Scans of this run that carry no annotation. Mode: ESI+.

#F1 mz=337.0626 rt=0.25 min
[132.0037,50]
[138.0528,16]
[146.0190,37]
[160.0351,12]
[175.0465,24]
[178.0094,23]
[203.0770,30]
[204.0251,64]
[217.0564,13]
[221.0505,11]
[233.0522,19]
[261.0477,16]
[279.0578,71]
[337.0623,100]

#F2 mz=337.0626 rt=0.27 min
[132.0033,65]
[136.0750,14]
[146.0197,43]
[160.0358,12]
[169.0381,19]
[175.0452,34]
[178.0079,29]
[203.0787,34]
[204.0253,91]
[221.0516,22]
[233.0515,31]
[261.0476,18]
[279.0575,76]
[337.0620,100]

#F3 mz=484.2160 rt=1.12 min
[112.0881,7]
[120.0808,100]
[121.0826,9]
[127.0507,10]
[145.0628,11]
[158.0947,6]
[173.0524,7]
[175.1191,7]
[184.0709,6]
[235.1073,6]
[272.1361,8]
[289.1636,10]
[403.2045,8]
[474.2419,8]

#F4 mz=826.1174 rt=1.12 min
[146.0598,3]
[188.0714,37]
[189.0746,6]
[205.0971,17]
[206.0996,3]
[249.0631,1]
[540.0060,1]
[622.0291,100]
[623.0325,14]
[624.0381,1]

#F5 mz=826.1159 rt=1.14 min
[146.0618,2]
[159.0928,3]
[188.0707,39]
[189.0743,5]
[205.0982,11]
[206.1039,2]
[249.0623,2]
[540.0067,2]
[622.0286,100]
[623.0312,16]
[624.0287,2]

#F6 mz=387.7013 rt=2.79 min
[110.0704,43]
[128.1072,15]
[136.0846,12]
[143.1176,11]
[158.0934,9]
[166.0638,15]
[173.1286,100]
[175.1198,17]
[181.1064,10]
[185.1312,10]
[192.0782,10]
[201.1242,16]
[209.1042,17]
[288.1985,15]

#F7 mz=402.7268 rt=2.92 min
[84.0458,12]
[129.1017,12]
[130.0880,10]
[147.1135,18]
[159.1134,100]
[160.1161,16]
[175.1207,11]
[196.1473,11]
[197.1304,17]
[203.1023,11]
[214.1564,15]
[240.1368,10]
[258.1475,14]
[377.2033,13]

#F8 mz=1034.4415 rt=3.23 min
[276.1352,18]
[377.1825,16]
[429.1797,18]
[516.2095,12]
[533.2444,11]
[571.2336,9]
[617.2521,11]
[705.2973,9]
[759.3205,19]
[867.3586,10]
[884.3766,11]
[902.3925,10]
[1017.4395,12]
[1034.4417,100]

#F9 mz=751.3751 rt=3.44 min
[104.0532,2]
[175.1199,7]
[188.0743,2]
[233.0964,5]
[243.1348,2]
[261.0923,10]
[389.2551,2]
[500.2687,2]
[500.7713,2]
[621.3297,3]
[621.8348,3]
[659.3199,3]
[742.8754,2]
[751.3752,100]

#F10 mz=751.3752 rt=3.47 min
[86.0947,9]
[104.0511,9]
[175.1181,26]
[233.0959,12]
[259.1428,13]
[261.0902,24]
[374.1724,8]
[389.2523,12]
[500.2779,9]
[503.2267,9]
[518.2955,16]
[621.8280,12]
[659.3118,8]
[751.3739,100]

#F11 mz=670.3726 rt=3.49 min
[105.0677,24]
[129.1020,30]
[159.0904,25]
[216.0988,93]
[227.1023,18]
[239.1477,17]
[242.1525,22]
[329.1821,39]
[333.1926,24]
[559.2889,17]
[622.0294,17]
[656.3408,100]
[657.3449,29]
[670.3709,71]

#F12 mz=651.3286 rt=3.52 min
[166.0606,10]
[167.0932,24]
[175.1206,10]
[195.0885,21]
[211.1197,13]
[222.0878,14]
[239.1146,100]
[240.1185,13]
[288.2030,13]
[352.1988,47]
[353.2005,11]
[417.2476,12]
[423.2356,12]
[651.3287,18]

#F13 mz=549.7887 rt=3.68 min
[86.0963,11]
[110.0715,100]
[158.0915,8]
[159.0923,31]
[169.0768,8]
[170.0612,8]
[175.1201,26]
[271.1794,7]
[296.1515,35]
[297.1532,11]
[306.1209,8]
[321.1097,8]
[324.1454,19]
[549.7872,19]

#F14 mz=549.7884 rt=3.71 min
[110.0711,100]
[159.0924,30]
[165.0759,7]
[169.0750,7]
[170.0613,9]
[175.1193,22]
[246.1102,5]
[271.1788,7]
[288.1193,6]
[296.1503,30]
[297.1541,6]
[306.1190,7]
[324.1460,17]
[549.7905,18]

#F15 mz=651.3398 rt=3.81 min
[70.0649,14]
[136.0759,42]
[165.0550,23]
[182.0818,69]
[193.0983,22]
[202.0827,9]
[239.1037,36]
[259.1047,15]
[402.2208,9]
[540.3019,21]
[540.8041,16]
[554.2985,100]
[554.8010,59]
[555.3026,22]

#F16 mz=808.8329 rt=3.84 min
[175.1197,22]
[256.0933,41]
[313.1152,27]
[354.0697,19]
[442.1611,35]
[445.2525,79]
[574.2944,55]
[645.3337,100]
[646.3360,32]
[758.4164,47]
[759.4178,18]
[759.8466,30]
[760.3472,21]
[808.8337,37]

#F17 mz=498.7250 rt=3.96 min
[103.0514,4]
[110.0720,28]
[120.0808,100]
[121.0824,4]
[136.0749,5]
[166.0873,16]
[167.0872,6]
[189.0871,4]
[215.1384,4]
[221.1046,5]
[223.1190,7]
[225.0985,9]
[334.1532,6]
[352.1610,14]

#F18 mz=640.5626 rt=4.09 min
[86.0967,12]
[110.0714,16]
[157.1340,12]
[173.0943,6]
[173.1299,100]
[174.1331,8]
[175.1210,13]
[201.0892,10]
[201.1248,36]
[252.1112,16]
[272.1632,9]
[322.1916,13]
[365.1961,8]
[580.2742,8]

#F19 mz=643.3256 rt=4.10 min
[86.0971,11]
[110.0719,17]
[173.0942,7]
[173.1302,100]
[174.1330,11]
[175.1207,10]
[201.0900,10]
[201.1254,35]
[252.1118,11]
[272.1640,9]
[322.1902,13]
[337.2008,7]
[365.1951,6]
[580.2756,9]

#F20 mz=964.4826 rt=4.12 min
[201.1253,17]
[255.2143,10]
[272.1614,24]
[707.8436,9]
[764.3897,11]
[764.9013,7]
[811.3671,18]
[811.8682,8]
[822.3646,18]
[822.8687,9]
[864.4129,7]
[928.4344,7]
[928.9409,11]
[964.4822,100]

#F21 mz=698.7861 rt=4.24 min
[120.0806,100]
[121.0838,11]
[159.0784,12]
[177.0878,72]
[207.1142,10]
[230.0770,7]
[235.1088,15]
[240.1367,17]
[268.1297,8]
[324.1564,12]
[337.1529,13]
[382.1777,10]
[497.1986,14]
[611.2437,7]

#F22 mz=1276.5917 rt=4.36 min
[187.1438,23]
[215.1398,48]
[344.1827,100]
[345.1862,21]
[457.2663,30]
[471.1850,55]
[472.1871,14]
[1047.9667,33]
[1048.4652,45]
[1048.9624,30]
[1049.4640,16]
[1169.5249,59]
[1170.5233,32]
[1276.5918,50]

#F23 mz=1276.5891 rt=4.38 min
[187.1451,17]
[215.1402,33]
[344.1828,100]
[345.1870,17]
[457.2669,22]
[471.1869,29]
[472.1656,14]
[1047.9666,15]
[1048.4648,29]
[1048.9589,30]
[1049.4613,14]
[1169.5225,38]
[1170.5243,30]
[1276.5842,40]

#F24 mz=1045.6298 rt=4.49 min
[169.1353,3]
[197.1298,4]
[227.1764,2]
[310.2137,5]
[381.2130,5]
[423.2987,5]
[439.2581,4]
[510.2546,4]
[552.3385,2]
[623.3439,4]
[752.4611,2]
[819.4569,11]
[820.4653,5]
[1045.6285,100]

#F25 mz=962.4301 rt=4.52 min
[189.0890,32]
[201.0875,29]
[217.0821,100]
[288.1197,65]
[294.1508,32]
[316.1158,42]
[514.2334,48]
[585.2144,24]
[642.2928,25]
[690.2562,28]
[773.3350,28]
[785.3298,32]
[920.4008,28]
[962.4305,50]

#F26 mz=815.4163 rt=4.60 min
[110.0713,47]
[175.1199,20]
[225.1001,25]
[304.1045,11]
[322.1169,26]
[340.1260,50]
[409.1471,23]
[427.1585,43]
[522.2318,19]
[540.2427,15]
[714.3885,19]
[714.8898,18]
[806.4133,13]
[815.4163,100]

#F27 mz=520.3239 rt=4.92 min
[86.0964,97]
[132.1011,15]
[155.0827,36]
[157.1349,24]
[215.1410,13]
[245.1857,15]
[256.1306,14]
[284.1258,100]
[285.1308,12]
[369.2116,12]
[397.2092,35]
[480.2450,36]
[481.2445,18]
[498.2552,14]

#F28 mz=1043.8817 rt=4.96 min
[261.1663,16]
[284.1977,18]
[472.2737,15]
[569.3292,100]
[570.3315,21]
[678.8529,15]
[679.3587,17]
[714.3780,20]
[714.8723,24]
[715.3762,14]
[997.5352,58]
[998.5394,36]
[999.5380,21]
[1040.6219,12]

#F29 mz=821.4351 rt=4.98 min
[167.0801,14]
[184.1105,16]
[187.1427,20]
[212.1051,100]
[215.1411,13]
[325.1886,35]
[351.2021,15]
[396.2256,18]
[525.2654,18]
[685.3728,21]
[714.3718,59]
[714.8650,58]
[715.3685,31]
[756.3992,19]

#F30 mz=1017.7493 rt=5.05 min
[120.0810,10]
[187.0874,15]
[211.1467,10]
[246.1242,59]
[274.1197,100]
[275.1234,13]
[277.1191,21]
[421.1888,20]
[550.2297,15]
[569.2332,56]
[570.2346,20]
[765.3522,45]
[766.3547,21]
[836.3908,11]

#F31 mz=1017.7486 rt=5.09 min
[120.0796,15]
[156.0746,15]
[187.0908,21]
[246.1253,57]
[274.1197,100]
[275.1216,17]
[383.1819,16]
[421.1864,23]
[550.2292,19]
[569.2367,65]
[570.2377,18]
[765.3493,46]
[766.3491,42]
[836.3922,21]

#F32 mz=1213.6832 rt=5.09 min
[169.1352,5]
[197.1303,3]
[310.2148,3]
[381.2137,4]
[395.2316,3]
[439.2560,5]
[510.2559,4]
[526.2853,3]
[563.3580,3]
[591.3516,5]
[623.3425,4]
[819.4590,6]
[820.4644,3]
[1213.6816,100]

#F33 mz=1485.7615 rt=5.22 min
[396.2267,17]
[525.2664,26]
[610.3571,19]
[739.3991,29]
[886.4655,30]
[957.5032,36]
[958.5101,18]
[1104.5732,31]
[1105.5735,20]
[1286.6823,25]
[1287.6744,23]
[1304.6919,25]
[1305.7006,17]
[1485.7686,100]

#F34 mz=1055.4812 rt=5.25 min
[120.0808,52]
[217.0825,100]
[221.1294,56]
[231.0974,84]
[235.0930,44]
[300.1216,57]
[302.1506,47]
[318.1300,58]
[336.1409,72]
[447.1766,38]
[449.2202,39]
[536.2514,42]
[552.2148,66]
[784.3662,39]

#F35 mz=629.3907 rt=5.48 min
[145.1026,11]
[159.1188,7]
[299.1400,18]
[339.2630,10]
[364.3107,6]
[381.3150,100]
[382.3186,34]
[399.3260,53]
[400.3282,11]
[401.3292,7]
[414.3053,10]
[417.3390,17]
[538.2458,8]
[557.3434,8]

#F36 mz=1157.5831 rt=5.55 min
[147.0738,8]
[248.1270,30]
[249.1307,8]
[398.2052,14]
[401.2032,10]
[416.1750,7]
[416.2153,100]
[417.2212,38]
[500.2741,12]
[702.3378,8]
[775.4106,9]
[944.4719,7]
[1043.5449,9]
[1106.5620,9]

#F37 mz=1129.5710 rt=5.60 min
[169.0976,26]
[230.1146,6]
[270.1443,10]
[288.1561,100]
[289.1597,20]
[290.1623,5]
[382.2089,5]
[472.2392,5]
[571.3094,5]
[574.2866,9]
[687.3617,8]
[816.4034,5]
[832.4225,5]
[945.4958,5]

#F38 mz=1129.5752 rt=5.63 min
[120.0817,6]
[141.1037,8]
[169.0988,18]
[170.1028,5]
[171.1148,5]
[270.1447,14]
[288.1569,100]
[289.1569,14]
[400.2181,5]
[416.2132,5]
[472.2421,10]
[574.2916,6]
[687.3657,6]
[688.3664,6]

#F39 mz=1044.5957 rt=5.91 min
[323.1986,24]
[381.2166,14]
[422.2685,22]
[423.2741,9]
[535.3513,12]
[536.3578,9]
[733.4085,5]
[1044.6047,100]

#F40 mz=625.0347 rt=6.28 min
[331.9543,1]
[351.9624,1]
[393.9726,3]
[413.9768,2]
[415.9743,2]
[455.9892,2]
[475.9955,3]
[477.9904,5]
[540.0059,12]
[541.0099,2]
[558.0164,4]
[622.0288,100]
[623.0317,20]

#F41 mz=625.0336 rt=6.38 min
[331.9561,1]
[393.9720,3]
[413.9795,2]
[415.9745,2]
[455.9898,2]
[475.9947,3]
[477.9911,5]
[540.0063,12]
[541.0099,1]
[558.0175,4]
[622.0290,100]
[623.0311,19]

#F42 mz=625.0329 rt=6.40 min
[331.9557,1]
[351.9607,1]
[393.9722,3]
[413.9769,2]
[415.9731,2]
[455.9875,3]
[475.9955,3]
[477.9902,5]
[540.0063,12]
[541.0101,2]
[558.0168,4]
[622.0291,100]
[623.0317,18]

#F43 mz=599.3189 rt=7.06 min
[125.1346,5]
[155.0094,13]
[165.1614,5]
[217.1179,6]
[238.2543,9]
[247.2409,6]
[261.0442,7]
[319.2223,6]
[335.1915,8]
[339.2896,100]
[340.2971,20]
[351.3332,7]

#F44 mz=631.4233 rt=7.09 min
[317.1806,35]
[318.1842,9]
[319.2212,1]
[333.1592,1]
[335.1911,100]
[336.1948,20]
[337.1996,4]
[337.2321,3]
[353.2009,88]
[354.2043,18]
[355.2125,2]
[371.2100,3]
[595.4008,4]
[596.4031,1]

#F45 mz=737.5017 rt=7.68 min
[477.3647,5]
[737.5042,100]

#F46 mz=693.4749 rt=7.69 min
[622.0245,4]
[693.4756,100]

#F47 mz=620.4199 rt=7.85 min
[289.9460,6]
[291.9385,5]
[331.9550,13]
[351.9616,8]
[393.9715,21]
[413.9781,13]
[415.9721,13]
[455.9886,18]
[457.9831,6]
[475.9940,20]
[477.9904,35]
[540.0069,100]
[541.0112,12]
[558.0171,32]

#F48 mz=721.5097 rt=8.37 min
[265.1019,3]
[721.5078,100]

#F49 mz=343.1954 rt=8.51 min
[71.9502,5]
[165.0228,8]
[229.0750,6]
[341.2480,6]
[343.1955,100]

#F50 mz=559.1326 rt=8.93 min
[223.0653,5]
[224.0663,5]
[225.0603,10]
[226.0554,3]
[227.0424,6]
[287.0107,7]
[300.0585,3]
[301.0622,6]
[339.2505,6]
[356.0698,6]
[357.0693,11]
[358.0741,4]
[373.1002,3]
[559.1307,100]

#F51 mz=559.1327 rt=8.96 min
[223.0638,5]
[225.0417,5]
[225.0600,5]
[226.0438,4]
[277.1399,4]
[281.1757,9]
[287.0139,5]
[301.0598,10]
[302.0585,3]
[335.2180,4]
[356.0733,4]
[357.0700,7]
[557.3771,7]
[559.1324,100]

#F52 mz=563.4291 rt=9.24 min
[247.1659,13]
[281.1688,4]
[283.1926,20]
[339.2485,100]
[340.2574,22]
[560.1265,6]
[561.1325,6]
[561.3596,4]
[561.4216,10]
[563.4288,38]

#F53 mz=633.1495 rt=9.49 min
[223.0654,8]
[225.0470,3]
[285.0113,4]
[287.0084,4]
[300.0638,3]
[301.0604,7]
[355.0694,10]
[356.0716,8]
[357.0690,16]
[358.0695,5]
[361.0280,3]
[371.0995,3]
[373.0949,5]
[633.1500,100]

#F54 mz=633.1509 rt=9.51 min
[223.0656,8]
[224.0652,5]
[225.0576,6]
[285.0119,4]
[286.0131,4]
[287.0083,4]
[299.0606,7]
[301.0616,5]
[355.0704,13]
[356.0725,9]
[357.0698,20]
[358.0674,6]
[361.0282,5]
[633.1503,100]

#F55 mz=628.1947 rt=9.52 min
[223.0642,45]
[224.0663,14]
[225.0431,20]
[267.0031,12]
[281.0520,14]
[285.0117,32]
[299.0632,46]
[300.0646,13]
[355.0703,100]
[356.0705,28]
[357.0702,19]
[359.0306,19]
[371.1038,19]
[429.0880,10]

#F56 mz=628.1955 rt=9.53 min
[73.0475,12]
[223.0646,48]
[224.0666,13]
[225.0453,25]
[267.0002,11]
[281.0526,12]
[285.0119,31]
[286.0138,11]
[299.0630,56]
[355.0700,100]
[356.0731,30]
[357.0686,19]
[359.0301,24]
[371.1013,22]

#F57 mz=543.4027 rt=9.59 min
[162.9055,5]
[249.0495,5]
[265.1755,8]
[543.4041,100]

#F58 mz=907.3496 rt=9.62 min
[515.1982,2]
[516.2050,1]
[886.3712,1]
[887.3841,1]
[907.3503,100]

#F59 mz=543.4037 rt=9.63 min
[184.8925,7]
[263.1633,7]
[265.1820,9]
[543.4034,100]

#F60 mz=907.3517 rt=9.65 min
[284.8120,4]
[907.3511,100]

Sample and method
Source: Homo sapiens
MS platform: maXis
Method: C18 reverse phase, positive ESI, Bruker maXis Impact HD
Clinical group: depression
Extract: ethanol-water (9:1)
Material: blood plasma
Data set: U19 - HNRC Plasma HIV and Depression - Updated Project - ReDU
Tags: HNRC, Plasma, HIV, Depression
